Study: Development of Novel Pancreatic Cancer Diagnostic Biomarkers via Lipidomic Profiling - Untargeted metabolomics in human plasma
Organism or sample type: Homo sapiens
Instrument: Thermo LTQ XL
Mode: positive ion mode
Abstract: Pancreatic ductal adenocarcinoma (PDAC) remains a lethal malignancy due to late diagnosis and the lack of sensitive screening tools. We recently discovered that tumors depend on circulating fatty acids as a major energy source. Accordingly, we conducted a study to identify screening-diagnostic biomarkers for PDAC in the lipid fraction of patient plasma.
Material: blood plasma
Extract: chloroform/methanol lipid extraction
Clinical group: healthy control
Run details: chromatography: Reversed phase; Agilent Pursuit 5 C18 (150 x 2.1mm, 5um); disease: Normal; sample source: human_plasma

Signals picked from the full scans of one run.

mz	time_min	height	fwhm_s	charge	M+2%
229.140	1.48	6.0e6	12	-	-
224.184	1.49	2.3e6	5	-	-
121.122	1.50	3.7e7	24	-	-
359.202	1.50	2.0e6	5	-	-
391.228	1.50	1.6e6	5	-	-
343.114	1.60	8.2e5	3	-	-
405.243	1.63	1.2e6	4	-	-
373.218	1.63	9.4e5	4	-	-
393.284	1.69	2.5e7	11	1	-
398.239	1.69	8.6e6	21	1	-
79.075	1.69	3.9e6	171	-	-
376.257	1.71	3.4e7	8	1	2
421.315	1.79	6.7e5	8	-	-
121.121	1.80	3.5e7	34	-	-
419.259	1.80	7.9e5	4	-	-
83.046	1.84	5.8e5	57	-	-
217.142	1.88	4.9e5	4	-	-
185.116	1.92	4.3e5	8	-	-
286.142	1.94	2.7e6	7	-	-
135.101	1.94	1.2e6	138	-	-
199.168	2.03	3.8e5	3	-	-
432.236	2.09	3.4e6	8	1	-
437.191	2.09	1.1e6	8	-	-
415.210	2.09	1.5e6	8	-	-
316.247	2.11	7.6e5	10	-	-
392.252	2.15	9.4e5	8	-	-
409.279	2.15	6.0e5	6	-	-
149.116	2.20	4.1e5	21	-	-
189.096	2.21	3.7e5	19	-	-
195.035	2.23	4.3e5	34	-	-
199.168	2.24	5.8e5	34	-	-
185.116	2.27	4.4e5	21	-	-
249.181	2.38	5.5e5	9	-	-
244.226	2.38	5.4e5	9	-	-
157.083	2.44	7.2e5	58	-	-
191.178	2.44	4.0e5	7	-	-
219.194	2.53	8.9e5	6	-	-
241.176	2.53	7.2e5	6	-	-
236.221	2.53	5.0e5	4	-	-
62.068	2.53	4.3e5	29	-	-
245.173	2.54	5.1e5	4	-	-
235.168	2.64	4.4e5	3	-	-
289.291	2.64	3.7e5	4	-	-
274.273	2.71	6.8e5	8	-	-
281.171	2.86	7.2e6	8	-	-
313.142	2.86	1.3e6	5	-	-
259.189	2.88	1.8e7	8	1	-
276.215	2.88	1.6e6	7	-	-
185.116	2.88	1.5e6	8	-	-
282.174	2.88	9.6e5	5	-	-
288.288	2.91	3.4e6	13	-	-
279.158	2.93	7.7e6	7	1	-
205.084	2.93	2.2e6	8	-	-
149.022	2.93	1.2e6	6	-	-
301.140	2.94	3.7e6	5	-	-
205.074	3.02	8.1e5	16	-	-
200.200	3.05	7.8e5	4	-	-
121.121	3.06	3.7e7	73	1	-
103.111	3.06	1.8e7	171	1	-
61.064	3.06	1.1e7	162	-	-
393.309	3.07	3.3e7	6	1	3
415.291	3.07	2.6e6	6	-	-
83.046	3.08	5.5e5	13	-	-
288.288	3.17	2.4e6	9	-	-
157.083	3.17	5.2e5	4	-	-
290.283	3.23	3.4e6	8	1	-
273.204	3.23	8.2e5	2	-	-
358.294	3.23	6.5e5	6	-	-
309.202	3.27	6.7e6	6	1	-
199.168	3.27	1.1e7	6	1	-
287.220	3.27	9.7e6	6	1	-
304.247	3.27	6.3e6	6	1	-
111.116	3.27	2.5e6	6	-	-
247.225	3.32	1.2e6	4	-	-
264.252	3.32	5.8e5	2	-	-
269.207	3.33	7.2e5	3	-	-
145.016	3.34	4.5e5	11	-	-
83.046	3.34	4.2e5	17	-	-
329.257	3.39	8.6e5	4	-	-
370.293	3.39	3.3e5	4	-	-
185.116	3.43	3.2e5	15	-	-
468.306	3.47	9.0e5	4	-	-
542.321	3.48	8.9e5	5	-	-
285.241	3.51	4.6e5	5	-	-
287.220	3.52	1.0e6	5	-	-
301.215	3.52	7.3e5	3	-	-
260.192	3.52	5.7e5	38	-	-
323.197	3.52	4.9e5	2	-	-
309.202	3.52	4.6e5	4	-	-
304.247	3.52	4.3e5	2	-	-
316.319	3.55	6.0e5	16	-	-
62.067	3.55	3.9e5	44	-	-
195.035	3.55	3.7e5	31	-	-
157.083	3.55	3.3e5	3	-	-
279.157	3.59	2.8e5	4	-	-
494.321	3.60	3.0e6	4	1	-
516.304	3.60	7.2e5	4	-	-
228.231	3.68	1.1e6	4	-	-
568.337	3.72	1.3e6	4	1	-
544.337	3.74	2.3e6	4	1	-
